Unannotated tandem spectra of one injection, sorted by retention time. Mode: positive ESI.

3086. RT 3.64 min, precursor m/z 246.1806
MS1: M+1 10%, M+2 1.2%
{"mz_array": [60.0824, 85.0311],
 "intensity_array": [30, 1000]}

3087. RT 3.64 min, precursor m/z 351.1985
{"mz_array": [85.0311, 122.0738, 144.1045, 156.0470, 212.1189, 230.1294],
 "intensity_array": [1000, 72, 30, 33, 224, 108]}

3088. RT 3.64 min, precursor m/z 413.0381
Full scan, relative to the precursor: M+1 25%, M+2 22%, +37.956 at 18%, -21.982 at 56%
{"mz_array": [70.0674, 122.0816, 156.0505, 168.9503, 206.9498, 211.1519, 212.1210, 218.2685, 228.0130, 229.1477, 230.1294, 250.9799, 262.9757, 312.0338, 323.0019, 331.0275, 333.1763, 353.0259],
 "intensity_array": [485, 323, 323, 161, 161, 161, 1000, 161, 161, 161, 485, 485, 485, 323, 323, 323, 323, 323]}

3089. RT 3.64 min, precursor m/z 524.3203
{"mz_array": [83.0868, 88.0431, 93.0711, 95.0899, 106.0565, 123.1226, 155.0146, 173.0226, 247.2579, 260.0644, 265.2551, 339.2992, 352.3107, 419.2892, 434.0090, 524.3250],
 "intensity_array": [26, 190, 26, 26, 95, 26, 130, 40, 26, 26, 109, 1000, 40, 26, 26, 26]}

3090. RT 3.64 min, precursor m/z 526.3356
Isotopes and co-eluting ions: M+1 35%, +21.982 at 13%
{"mz_array": [60.0464, 70.0286, 71.0863, 85.1011, 88.0391, 98.1162, 106.0580, 113.8704, 155.0146, 173.0244, 184.0802, 267.2846, 339.3018, 340.3173, 341.3162, 354.3236, 421.2858, 508.3171],
 "intensity_array": [85, 28, 57, 28, 152, 28, 85, 28, 142, 85, 85, 57, 271, 57, 1000, 57, 113, 57]}

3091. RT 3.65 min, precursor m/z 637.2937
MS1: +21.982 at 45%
{"mz_array": [86.0540, 117.1601, 136.9727, 216.9935, 280.9818, 298.9933, 341.3265, 344.1834, 354.3210, 373.0426, 421.2829, 451.1026, 457.2243, 475.2610, 481.3250, 493.2313, 516.9944, 526.3027],
 "intensity_array": [200, 200, 200, 200, 200, 200, 400, 200, 200, 200, 200, 200, 1000, 200, 200, 600, 200, 200]}

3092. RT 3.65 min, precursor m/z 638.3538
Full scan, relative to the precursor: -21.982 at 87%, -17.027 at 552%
{"mz_array": [80.1074, 159.1148, 184.0764, 203.1785, 245.2444, 269.2504, 280.9677, 314.0728, 361.2858, 457.2213, 458.2436, 468.1765, 493.2469, 494.2430, 503.1592, 503.4934, 517.9758, 533.2411],
 "intensity_array": [87, 87, 433, 87, 87, 87, 87, 87, 1000, 173, 173, 87, 87, 87, 87, 87, 87, 87]}

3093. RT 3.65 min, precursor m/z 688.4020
{"mz_array": [193.1998, 225.8346, 238.2913, 243.1208, 260.1687, 279.0980, 287.1330, 314.1599, 343.0033, 355.0886, 358.1884, 361.2831, 402.2430, 429.2353, 452.4528, 479.1014, 512.5049, 638.3094],
 "intensity_array": [250, 250, 250, 250, 500, 250, 250, 250, 250, 250, 1000, 750, 250, 750, 250, 250, 250, 500]}

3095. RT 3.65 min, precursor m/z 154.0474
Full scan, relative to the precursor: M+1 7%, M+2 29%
{"mz_array": [65.0391, 77.0455, 91.0579, 92.0638, 102.0513, 104.0514, 117.0628, 118.0670, 119.0755, 129.0494, 137.0220, 154.0468],
 "intensity_array": [66, 30, 769, 30, 39, 82, 208, 1000, 969, 30, 39, 101]}

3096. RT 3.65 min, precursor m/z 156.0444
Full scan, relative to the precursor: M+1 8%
{"mz_array": [42.0358, 56.0510, 56.9691, 65.0413, 81.0485, 82.0536, 83.0624, 85.0764, 91.0552, 92.0624, 93.0467, 102.0499, 104.0543, 110.0739, 117.0582, 118.0685, 119.0785, 156.0417],
 "intensity_array": [44, 44, 30, 74, 30, 44, 157, 30, 577, 30, 96, 109, 44, 152, 114, 1000, 724, 44]}

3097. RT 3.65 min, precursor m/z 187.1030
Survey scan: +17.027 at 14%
{"mz_array": [46.0670, 55.0549, 56.9669, 59.9887, 70.0451, 81.0472, 83.0407, 85.0272, 88.0233, 91.0552, 92.0638, 93.0548, 97.0625, 100.9949, 110.0577, 113.0068, 118.0731, 119.0801],
 "intensity_array": [250, 500, 1000, 250, 250, 250, 250, 500, 500, 500, 250, 250, 250, 500, 250, 250, 750, 250]}

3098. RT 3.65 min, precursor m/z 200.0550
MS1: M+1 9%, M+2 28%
{"mz_array": [91.0566, 98.9784, 118.0685, 119.0770, 141.0154, 154.0468],
 "intensity_array": [115, 32, 630, 717, 21, 1000]}

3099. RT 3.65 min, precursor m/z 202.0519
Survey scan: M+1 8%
{"mz_array": [91.0566, 117.0613, 118.0685, 119.0770, 143.0100, 154.0468, 156.0452],
 "intensity_array": [136, 30, 601, 823, 24, 92, 1000]}

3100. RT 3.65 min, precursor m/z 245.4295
{"mz_array": [60.0813, 85.0311, 91.0579, 118.0685, 119.0739, 144.1095, 156.0417],
 "intensity_array": [63, 1000, 30, 112, 126, 33, 258]}

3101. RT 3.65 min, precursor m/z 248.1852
{"mz_array": [57.0349, 60.0813, 85.0298, 86.0332, 87.0346],
 "intensity_array": [38, 51, 1000, 250, 336]}

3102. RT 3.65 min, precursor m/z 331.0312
{"mz_array": [60.9768, 74.0009, 85.0311, 86.0358, 87.0359, 88.0932, 96.0599, 98.9868, 100.9949, 137.0681, 150.9421, 152.9585, 157.9381, 183.1851, 194.9835, 198.9776, 222.9841, 241.0021],
 "intensity_array": [250, 250, 250, 250, 250, 250, 250, 1000, 250, 250, 250, 250, 250, 250, 250, 250, 750, 500]}

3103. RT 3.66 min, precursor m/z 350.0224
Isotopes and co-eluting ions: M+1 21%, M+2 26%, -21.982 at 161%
{"mz_array": [43.9990, 51.0592, 71.0911, 72.0780, 98.9868, 119.0847, 147.0890, 148.0946, 151.9660, 159.8194, 169.9272, 187.9443, 207.1177, 218.9605, 253.1219, 254.8532, 257.2955, 277.9909],
 "intensity_array": [250, 250, 250, 250, 250, 250, 250, 250, 250, 250, 250, 250, 500, 250, 250, 250, 250, 1000]}

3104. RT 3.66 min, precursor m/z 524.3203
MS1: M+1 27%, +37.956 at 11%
{"mz_array": [70.0286, 88.0418, 93.0711, 97.1040, 106.0493, 109.1030, 121.1006, 155.0181, 247.2513, 265.2620, 339.3018, 352.2896, 419.2748],
 "intensity_array": [35, 104, 35, 35, 115, 35, 35, 111, 35, 138, 1000, 70, 52]}

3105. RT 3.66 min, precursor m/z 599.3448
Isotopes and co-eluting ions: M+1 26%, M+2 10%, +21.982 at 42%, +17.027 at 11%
{"mz_array": [98.9910, 155.0094, 265.2643, 335.0901, 338.2903, 339.3018, 352.2896, 419.2719],
 "intensity_array": [27, 27, 55, 27, 27, 1000, 27, 27]}

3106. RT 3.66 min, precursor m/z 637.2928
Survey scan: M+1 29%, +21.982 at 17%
{"mz_array": [76.9530, 85.0635, 95.0858, 119.1475, 144.9205, 184.0802, 185.0788, 244.7209, 259.8355, 265.2597, 279.7487, 339.3095, 373.0236, 457.2243, 493.2344, 597.1647, 619.2870, 637.2979],
 "intensity_array": [39, 39, 39, 39, 39, 78, 39, 39, 39, 39, 39, 369, 78, 196, 78, 78, 78, 1000]}

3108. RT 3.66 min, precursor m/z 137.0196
{"mz_array": [42.0021, 43.9468, 51.0010, 55.0299, 57.8957, 59.9137, 61.0625, 67.0308, 75.0260, 82.0397, 83.0472, 92.0315, 94.0677, 102.0571, 110.0416, 119.0403, 120.0422, 122.8469],
 "intensity_array": [87, 87, 87, 202, 87, 87, 87, 101, 304, 202, 101, 101, 202, 101, 1000, 405, 405, 101]}

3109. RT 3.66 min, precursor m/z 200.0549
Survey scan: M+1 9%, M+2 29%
{"mz_array": [91.0567, 118.0686, 119.0771, 154.0470],
 "intensity_array": [110, 608, 712, 1000]}

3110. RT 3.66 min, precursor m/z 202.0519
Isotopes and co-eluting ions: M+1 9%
{"mz_array": [91.0567, 117.0599, 118.0686, 119.0771, 139.0183, 143.0118, 154.0470, 156.0436],
 "intensity_array": [107, 20, 586, 790, 20, 21, 96, 1000]}

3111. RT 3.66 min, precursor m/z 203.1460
{"mz_array": [44.0503, 69.0712, 86.0984, 91.0553, 92.0571, 118.0686, 119.0741, 120.0807, 140.0210, 143.0101, 144.0136, 156.0454, 157.0477],
 "intensity_array": [30, 46, 347, 112, 105, 422, 827, 713, 30, 36, 24, 779, 1000]}

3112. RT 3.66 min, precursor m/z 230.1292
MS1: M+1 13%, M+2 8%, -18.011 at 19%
{"mz_array": [56.9660, 92.0612, 98.9785, 100.9922, 119.0725, 120.0807, 126.0403, 128.9905, 143.0051, 156.0524, 157.0477, 184.0995, 212.1192],
 "intensity_array": [589, 39, 1000, 492, 97, 139, 58, 407, 39, 39, 240, 78, 39]}

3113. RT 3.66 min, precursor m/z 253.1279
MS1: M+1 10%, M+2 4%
{"mz_array": [56.9660, 100.9937, 103.0591, 120.0853, 128.9921],
 "intensity_array": [30, 29, 51, 1000, 29]}

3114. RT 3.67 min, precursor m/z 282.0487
{"mz_array": [73.0333, 83.0049, 97.0308, 100.0257, 103.0591, 118.0671, 120.0822, 122.9824, 128.0075, 136.0664, 150.9751, 154.0470, 168.9816, 172.0352, 200.0299, 226.1454, 236.0429, 240.9980],
 "intensity_array": [186, 186, 186, 186, 279, 186, 625, 186, 279, 519, 918, 1000, 279, 186, 186, 186, 279, 186]}

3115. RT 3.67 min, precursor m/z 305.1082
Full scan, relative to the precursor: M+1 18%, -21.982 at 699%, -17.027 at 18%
{"mz_array": [61.0855, 85.0299, 86.0346, 93.0780, 103.0448, 105.9467, 111.1175, 122.0227, 128.9873, 130.0573, 145.0493, 150.9785, 214.0434, 226.1053, 257.0839, 270.0677, 287.0976, 288.0819],
 "intensity_array": [108, 1000, 325, 108, 108, 108, 108, 108, 217, 108, 217, 217, 217, 217, 217, 433, 325, 433]}

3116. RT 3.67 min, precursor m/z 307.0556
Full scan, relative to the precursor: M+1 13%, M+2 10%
{"mz_array": [85.0364, 98.9785, 111.0671, 122.0662, 126.1050, 128.9857, 159.0282, 175.0120, 177.2090, 204.0591, 211.9943, 216.9813, 237.0717, 252.1482, 257.0817, 288.0533, 290.1082, 296.2056],
 "intensity_array": [333, 333, 333, 333, 333, 667, 333, 1000, 333, 333, 333, 333, 333, 333, 333, 333, 333, 333]}

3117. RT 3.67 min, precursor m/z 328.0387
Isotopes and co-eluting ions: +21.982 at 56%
{"mz_array": [60.0552, 70.0699, 72.0828, 74.9311, 82.0016, 98.9883, 116.0751, 191.9947, 198.9679, 202.9103, 208.1426, 210.0080, 214.9635, 215.1510, 237.2838, 238.0053, 254.1540, 256.0102],
 "intensity_array": [196, 294, 196, 294, 196, 294, 294, 392, 490, 196, 196, 196, 744, 196, 196, 1000, 196, 196]}

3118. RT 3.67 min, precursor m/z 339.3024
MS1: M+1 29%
{"mz_array": [41.0413, 55.0560, 67.0573, 69.0712, 71.0900, 74.9335, 81.0739, 83.0869, 85.1025, 93.0726, 95.0873, 97.1055, 98.9743, 111.1219, 191.9889, 214.9656, 238.0009, 256.9803],
 "intensity_array": [96, 192, 192, 262, 144, 240, 192, 505, 144, 144, 192, 144, 240, 240, 402, 144, 1000, 144]}

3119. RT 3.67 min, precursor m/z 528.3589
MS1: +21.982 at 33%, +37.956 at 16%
{"mz_array": [69.0712, 70.0675, 72.0816, 83.0843, 86.1024, 95.0873, 154.0504, 156.0928, 157.0970, 185.0924, 200.0478, 213.1664, 238.0140, 298.1898, 343.3291, 369.2634, 397.2615, 417.2633],
 "intensity_array": [116, 232, 116, 116, 232, 116, 116, 116, 116, 464, 232, 348, 232, 1000, 232, 348, 580, 232]}

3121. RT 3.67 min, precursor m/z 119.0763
{"mz_array": [41.0431, 44.0624, 45.0342, 46.0709, 52.0146, 52.9309, 53.0393, 53.9675, 58.0637, 59.0531, 77.9661, 86.0307, 88.0933, 91.0567, 92.0598, 104.0516, 117.0644, 119.0756],
 "intensity_array": [250, 214, 214, 214, 214, 214, 214, 214, 250, 500, 250, 250, 250, 1000, 1000, 500, 250, 1000]}

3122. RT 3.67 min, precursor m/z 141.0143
{"mz_array": [53.0393, 54.9851, 55.9953, 56.9660, 58.9592, 68.0471, 71.9540, 72.0828, 77.0406, 82.9998, 98.9757, 99.9807, 105.0488, 107.0591, 111.0020, 118.0686, 119.0679, 125.0891],
 "intensity_array": [250, 750, 250, 500, 500, 250, 750, 500, 750, 500, 750, 1000, 250, 250, 250, 250, 250, 250]}

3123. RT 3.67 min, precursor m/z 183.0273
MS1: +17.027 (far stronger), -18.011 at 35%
{"mz_array": [40.9900, 55.9827, 56.9649, 59.0391, 65.9022, 69.0455, 71.9540, 77.0443, 82.0168, 82.9998, 84.0014, 96.0545, 98.0259, 98.9869, 100.9739, 102.0457, 112.0067, 137.0156],
 "intensity_array": [101, 101, 202, 101, 101, 101, 101, 202, 101, 101, 101, 101, 101, 202, 1000, 202, 202, 202]}

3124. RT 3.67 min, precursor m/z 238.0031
{"mz_array": [56.9670, 57.0731, 59.0520, 66.0232, 67.9822, 74.9323, 82.0016, 84.0182, 87.0491, 95.0338, 96.9975, 108.0487, 111.9516, 112.1033, 114.9981, 125.0121, 126.0593, 174.0910],
 "intensity_array": [130, 130, 130, 130, 130, 1000, 260, 130, 130, 130, 130, 260, 130, 130, 130, 260, 390, 260]}

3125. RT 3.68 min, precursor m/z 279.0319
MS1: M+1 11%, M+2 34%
{"mz_array": [41.0377, 57.0721, 74.9323, 81.9965, 98.9771, 121.0343, 149.0301, 191.9947, 201.0489, 238.0009],
 "intensity_array": [21, 218, 131, 36, 28, 50, 1000, 40, 135, 21]}

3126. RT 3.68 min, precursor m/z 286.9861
{"mz_array": [74.9323, 98.9799, 136.0664, 149.0301, 154.9413, 156.9737, 158.0390, 165.9861, 171.9836, 172.9562, 191.9869, 194.0116, 196.9530, 197.9681, 198.9659, 201.0528, 214.9635, 279.1054],
 "intensity_array": [289, 289, 289, 1000, 577, 144, 144, 144, 144, 144, 289, 144, 289, 144, 722, 289, 722, 433]}

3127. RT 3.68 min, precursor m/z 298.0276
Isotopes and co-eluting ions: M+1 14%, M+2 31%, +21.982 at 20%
{"mz_array": [56.9670, 65.9673, 74.9311, 81.9977, 83.9757, 98.9771, 117.9770, 136.0664, 154.9431, 166.0803, 172.0094, 174.0354, 191.9947, 194.0076, 210.0060, 219.9893, 238.0009, 256.9780],
 "intensity_array": [106, 106, 1000, 614, 106, 890, 106, 772, 106, 106, 213, 106, 831, 213, 213, 213, 617, 160]}

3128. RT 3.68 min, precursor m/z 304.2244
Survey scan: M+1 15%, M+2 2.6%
{"mz_array": [55.0539, 60.0814, 85.0312, 97.1028, 103.0434, 125.0986, 144.1080, 145.0509, 154.0470, 227.1377, 304.2240],
 "intensity_array": [42, 122, 1000, 23, 23, 58, 34, 58, 29, 23, 64]}

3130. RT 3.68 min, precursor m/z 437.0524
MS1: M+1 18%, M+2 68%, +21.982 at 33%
{"mz_array": [56.9681, 69.8829, 74.9323, 116.1039, 118.0396, 147.0806, 152.1776, 184.9528, 191.9967, 200.0518, 238.0031, 238.2959, 256.0125, 317.0014, 392.0185, 395.9992, 419.0451, 437.0568],
 "intensity_array": [47, 47, 142, 47, 47, 47, 47, 95, 95, 95, 1000, 95, 189, 142, 142, 142, 95, 274]}

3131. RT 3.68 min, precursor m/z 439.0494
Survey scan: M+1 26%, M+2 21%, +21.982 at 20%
{"mz_array": [74.9311, 76.1072, 81.9977, 145.0019, 154.0470, 156.0454, 173.1393, 183.1663, 229.1628, 237.9988, 239.0102, 240.0041, 256.0125, 258.0199, 353.9882, 397.9986, 419.0451, 437.0568],
 "intensity_array": [248, 124, 124, 124, 124, 124, 124, 124, 248, 835, 248, 1000, 248, 248, 372, 372, 248, 248]}

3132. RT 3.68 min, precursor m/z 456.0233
{"mz_array": [100.8567, 136.9564, 162.8416, 202.1583, 238.0161, 239.9562, 256.9735, 257.0974, 300.9750, 307.1357, 320.1872, 320.9647, 330.0034, 335.9761, 337.9961, 365.9976, 411.0001, 456.0266],
 "intensity_array": [98, 98, 98, 98, 98, 197, 98, 197, 98, 98, 98, 98, 98, 98, 197, 627, 197, 1000]}

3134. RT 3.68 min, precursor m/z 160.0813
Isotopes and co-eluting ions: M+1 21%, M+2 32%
{"mz_array": [41.9101, 42.0367, 44.0195, 45.9184, 55.0664, 55.9007, 57.9235, 58.9570, 59.9300, 73.0093, 86.0136, 96.0462, 99.9863, 105.0675, 108.0267, 117.0659, 131.0448, 132.0861],
 "intensity_array": [428, 428, 500, 500, 428, 428, 428, 1000, 500, 500, 500, 500, 500, 500, 500, 500, 500, 1000]}

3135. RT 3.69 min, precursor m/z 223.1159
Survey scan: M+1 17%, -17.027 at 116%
{"mz_array": [54.9861, 72.0828, 79.0581, 83.0036, 88.0220, 93.0698, 98.9812, 99.9821, 103.0547, 107.0518, 111.0049, 112.0527, 112.9515, 117.9922, 120.0836, 131.0496, 149.0300, 177.1097],
 "intensity_array": [34, 68, 34, 68, 34, 68, 272, 170, 222, 102, 68, 34, 34, 34, 1000, 68, 68, 102]}

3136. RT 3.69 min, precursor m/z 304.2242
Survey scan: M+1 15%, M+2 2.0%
{"mz_array": [60.0813, 83.0868, 85.0311, 97.1082, 103.0404, 125.1016, 144.1062, 145.0526, 227.1354, 245.1455, 304.2238],
 "intensity_array": [119, 59, 1000, 38, 66, 38, 30, 59, 30, 23, 85]}

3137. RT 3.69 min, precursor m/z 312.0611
{"mz_array": [57.0604, 85.0324, 94.9680, 123.8958, 125.1001, 135.8763, 136.0680, 156.9489, 171.0577, 180.9740, 183.9869, 190.0425, 198.9856, 205.1525, 216.9998, 222.0240, 225.0835, 232.0930],
 "intensity_array": [167, 1000, 335, 167, 167, 167, 167, 167, 167, 167, 167, 167, 669, 167, 167, 335, 167, 167]}

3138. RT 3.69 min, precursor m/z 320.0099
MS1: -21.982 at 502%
{"mz_array": [46.0671, 56.9649, 72.0828, 72.9588, 74.9323, 81.9990, 131.9617, 143.1210, 144.9696, 156.0154, 162.0820, 172.0148, 174.0260, 191.9965, 202.0223, 210.0099, 223.9863, 238.0073],
 "intensity_array": [96, 96, 144, 96, 960, 297, 96, 144, 96, 96, 96, 144, 96, 457, 96, 240, 144, 1000]}

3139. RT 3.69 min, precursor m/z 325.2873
{"mz_array": [44.9616, 59.0628, 67.0526, 69.0699, 82.0002, 83.0868, 90.9949, 95.0913, 111.0063, 118.0670, 121.1069, 142.0905, 149.1123, 156.0154, 172.0166, 178.1305, 243.0048, 284.0504],
 "intensity_array": [500, 500, 500, 1000, 500, 500, 1000, 500, 500, 500, 500, 500, 500, 500, 500, 500, 1000, 1000]}

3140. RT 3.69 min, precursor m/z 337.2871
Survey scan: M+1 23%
{"mz_array": [55.0570, 57.0359, 67.0549, 69.0734, 74.9311, 81.0701, 91.0566, 95.0941, 98.1079, 109.1030, 111.1219, 119.0479, 120.0482, 154.0922, 182.0874, 191.9926, 223.9884, 247.0150],
 "intensity_array": [500, 500, 500, 750, 750, 750, 250, 500, 250, 750, 250, 250, 250, 1000, 750, 500, 500, 500]}

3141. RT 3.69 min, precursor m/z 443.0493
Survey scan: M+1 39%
{"mz_array": [51.0542, 70.0698, 88.9408, 137.1324, 141.0488, 154.0469, 159.0263, 175.1514, 183.1548, 187.1072, 199.1800, 224.0578, 226.0903, 238.0030, 244.0421, 247.2801, 279.1639, 353.0182],
 "intensity_array": [500, 250, 250, 250, 250, 500, 250, 500, 250, 250, 250, 250, 250, 250, 250, 250, 500, 1000]}

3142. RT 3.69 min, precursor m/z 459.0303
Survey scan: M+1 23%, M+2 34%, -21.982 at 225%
{"mz_array": [115.0809, 129.1405, 154.0451, 174.8557, 200.0576, 233.1454, 238.9318, 240.9673, 259.9920, 271.7932, 278.9550, 284.9725, 296.9605, 324.9549, 334.0107, 356.1117, 368.9958, 459.0294],
 "intensity_array": [132, 132, 265, 132, 265, 132, 132, 132, 265, 132, 530, 132, 265, 132, 132, 265, 1000, 956]}

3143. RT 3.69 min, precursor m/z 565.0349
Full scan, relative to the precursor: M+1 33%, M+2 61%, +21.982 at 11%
{"mz_array": [67.9405, 85.0907, 107.0518, 111.9069, 112.9993, 138.0456, 200.0516, 205.0156, 226.1220, 241.1156, 278.9573, 282.7941, 290.3618, 325.9538, 350.9590, 384.9631, 444.9660, 474.9977],
 "intensity_array": [124, 124, 124, 124, 124, 124, 124, 124, 124, 124, 124, 124, 124, 124, 124, 249, 249, 1000]}

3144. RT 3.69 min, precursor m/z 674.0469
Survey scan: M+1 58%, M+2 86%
{"mz_array": [43.0588, 195.8677, 232.7379, 255.1967, 267.2181, 307.1749, 310.3679, 311.7982, 371.0531, 384.9576, 415.9350, 428.0106, 474.9916, 553.9819, 584.0059, 602.0137, 614.0106, 674.0471],
 "intensity_array": [282, 141, 141, 141, 141, 141, 282, 141, 141, 141, 141, 141, 282, 282, 1000, 282, 282, 829]}

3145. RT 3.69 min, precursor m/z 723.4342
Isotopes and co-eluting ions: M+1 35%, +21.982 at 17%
{"mz_array": [48.9279, 66.0894, 66.9640, 71.0722, 73.8837, 145.1711, 177.9711, 184.0746, 217.8121, 234.1099, 258.9326, 335.6848, 364.3591, 365.6801, 383.2912, 415.4135, 421.9584, 602.9692],
 "intensity_array": [500, 500, 500, 1000, 500, 500, 500, 1000, 500, 500, 500, 500, 500, 500, 500, 500, 500, 1000]}

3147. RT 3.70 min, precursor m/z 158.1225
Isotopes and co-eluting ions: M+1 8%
{"mz_array": [42.0367, 53.9974, 56.0521, 57.9363, 58.0658, 58.9948, 67.0837, 69.0618, 71.0769, 71.9564, 72.0840, 84.0890, 85.0907, 86.0984, 98.1037, 98.9799, 102.0585, 158.1219],
 "intensity_array": [53, 53, 105, 53, 210, 53, 53, 53, 158, 53, 105, 105, 158, 158, 210, 158, 317, 1000]}

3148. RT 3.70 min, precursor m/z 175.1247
{"mz_array": [44.0437, 60.0585, 70.0675, 71.0508, 84.0839, 86.1010, 88.0405, 92.9058, 98.0968, 98.9771, 102.0570, 118.8870, 129.0127, 130.0716, 132.0457, 154.8153, 157.0687, 158.1255],
 "intensity_array": [43, 129, 1000, 86, 86, 43, 43, 86, 43, 43, 86, 37, 43, 43, 43, 43, 43, 43]}

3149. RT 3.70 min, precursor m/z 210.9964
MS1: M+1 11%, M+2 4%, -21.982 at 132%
{"mz_array": [56.9659, 100.9936, 110.9767, 128.9888],
 "intensity_array": [1000, 629, 27, 157]}

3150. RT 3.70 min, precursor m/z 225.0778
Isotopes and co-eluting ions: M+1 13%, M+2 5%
{"mz_array": [56.9670, 57.9877, 82.0677, 82.9997, 86.0097, 94.0704, 96.0834, 101.0091, 101.9548, 109.0795, 111.0078, 124.0288, 153.0542, 179.0715, 180.0733, 181.0818, 183.0255, 225.0771],
 "intensity_array": [68, 12, 44, 58, 18, 18, 18, 64, 63, 25, 18, 42, 268, 31, 18, 18, 18, 1000]}

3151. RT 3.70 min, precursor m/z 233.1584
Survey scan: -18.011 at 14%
{"mz_array": [44.0503, 56.9649, 67.9671, 74.0638, 84.0439, 86.0971, 91.0807, 96.0834, 98.9771, 101.9463, 111.0123, 120.0729, 127.0235, 129.0159, 132.0150, 142.1174, 153.0525, 225.0771],
 "intensity_array": [52, 52, 52, 52, 52, 1000, 52, 104, 52, 52, 52, 52, 156, 52, 52, 52, 156, 501]}

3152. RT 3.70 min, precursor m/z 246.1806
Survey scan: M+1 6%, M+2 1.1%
{"mz_array": [60.0824, 85.0311],
 "intensity_array": [25, 1000]}

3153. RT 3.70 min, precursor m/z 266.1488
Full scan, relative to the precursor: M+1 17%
{"mz_array": [60.0824, 85.0311, 105.0358, 136.0647],
 "intensity_array": [37, 1000, 34, 30]}

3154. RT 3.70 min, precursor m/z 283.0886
{"mz_array": [82.0308, 85.0311, 100.0256, 136.0647, 140.0757, 148.0622, 150.0611, 184.0498],
 "intensity_array": [31, 104, 43, 1000, 20, 36, 39, 32]}

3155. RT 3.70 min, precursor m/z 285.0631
{"mz_array": [84.0349, 102.0343, 136.0647, 137.0682, 138.0737, 148.0400, 150.0646, 155.0847, 156.9542, 164.0759, 172.9635, 184.0441, 186.0399, 210.0283, 217.0868, 225.0750, 253.0750, 267.0964],
 "intensity_array": [42, 42, 1000, 271, 42, 42, 42, 42, 42, 42, 42, 42, 42, 42, 42, 42, 84, 84]}

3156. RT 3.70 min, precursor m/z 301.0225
{"mz_array": [59.0606, 96.9297, 98.9812, 128.9633, 136.0663, 138.9619, 150.9749, 156.9718, 168.0128, 168.9723, 182.9874, 185.9479, 194.9934, 200.9989, 210.0120, 210.9825, 221.9549, 225.8263],
 "intensity_array": [250, 250, 250, 250, 250, 500, 500, 250, 250, 750, 1000, 250, 250, 250, 250, 1000, 250, 250]}

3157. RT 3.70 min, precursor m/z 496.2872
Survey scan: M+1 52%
{"mz_array": [88.0405, 106.0493, 133.1024, 135.1254, 155.0130, 173.0245, 184.0707, 210.9825, 219.2165, 237.2296, 263.3178, 276.9213, 297.2415, 311.2723, 324.2687, 329.0643, 391.2423, 478.0133],
 "intensity_array": [31, 31, 31, 31, 31, 31, 31, 62, 31, 31, 31, 31, 31, 1000, 31, 31, 62, 62]}

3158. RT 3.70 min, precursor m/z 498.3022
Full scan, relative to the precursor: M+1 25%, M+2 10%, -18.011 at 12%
{"mz_array": [55.0841, 57.0731, 83.0842, 88.0431, 106.0566, 154.1725, 155.0147, 173.0264, 184.0669, 200.0596, 263.7650, 293.2739, 311.2599, 313.2914, 326.2787, 393.2407, 438.0002, 496.3232],
 "intensity_array": [83, 83, 83, 333, 166, 83, 166, 83, 83, 83, 83, 83, 250, 1000, 250, 250, 166, 166]}

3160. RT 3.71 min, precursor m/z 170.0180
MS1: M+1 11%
{"mz_array": [56.9670, 68.0529, 70.0675, 71.0508, 79.0556, 93.0590, 95.0475, 96.0475, 100.9950, 110.0814, 110.9782, 129.1389, 134.0721, 143.0639, 152.0614],
 "intensity_array": [1000, 42, 21, 21, 21, 62, 21, 21, 62, 21, 42, 21, 21, 21, 21]}

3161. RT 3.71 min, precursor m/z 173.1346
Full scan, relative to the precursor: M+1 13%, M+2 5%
{"mz_array": [41.0386, 42.0340, 42.9344, 43.0560, 44.0503, 55.0570, 56.9659, 59.0650, 68.0518, 69.0700, 71.0639, 73.0321, 82.9972, 85.0778, 86.0984, 111.0064, 118.0671, 127.1297],
 "intensity_array": [123, 536, 62, 62, 325, 62, 123, 62, 62, 678, 235, 62, 93, 93, 1000, 62, 62, 185]}

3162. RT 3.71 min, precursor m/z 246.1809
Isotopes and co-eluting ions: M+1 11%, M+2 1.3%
{"mz_array": [60.0824, 85.0311],
 "intensity_array": [28, 1000]}

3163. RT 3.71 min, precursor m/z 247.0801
{"mz_array": [57.0710, 60.0824, 85.0311, 86.0345],
 "intensity_array": [28, 25, 1000, 321]}

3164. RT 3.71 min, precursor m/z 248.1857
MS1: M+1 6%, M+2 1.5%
{"mz_array": [57.0731, 60.0813, 85.0298, 86.0345, 87.0333],
 "intensity_array": [21, 112, 1000, 603, 475]}

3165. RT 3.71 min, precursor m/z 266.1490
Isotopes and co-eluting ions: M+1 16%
{"mz_array": [60.0802, 85.0311, 105.0344, 134.0396, 136.0631, 207.0693],
 "intensity_array": [47, 1000, 57, 26, 57, 34]}

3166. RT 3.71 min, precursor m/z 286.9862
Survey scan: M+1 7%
{"mz_array": [40.9603, 57.0338, 77.0369, 85.0324, 98.9771, 105.0416, 110.0003, 128.9904, 136.0696, 139.9793, 144.1079, 154.9395, 172.9506, 196.9490, 198.9698, 207.0753, 214.9593, 266.1464],
 "intensity_array": [37, 37, 37, 1000, 37, 73, 37, 37, 110, 37, 37, 299, 73, 147, 147, 110, 216, 73]}

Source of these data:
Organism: Homo sapiens
MS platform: ABI Sciex 6600 TripleTOF
Genotype: YEATS4 knockdown
Material: breast cancer cells
Strain: MCF-7
Sample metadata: sample source: MCF-7 cell; chromatography: Reversed phase; ACQUITY UPLC BEH Amide (100 x 2.1mm,1.7um)
Data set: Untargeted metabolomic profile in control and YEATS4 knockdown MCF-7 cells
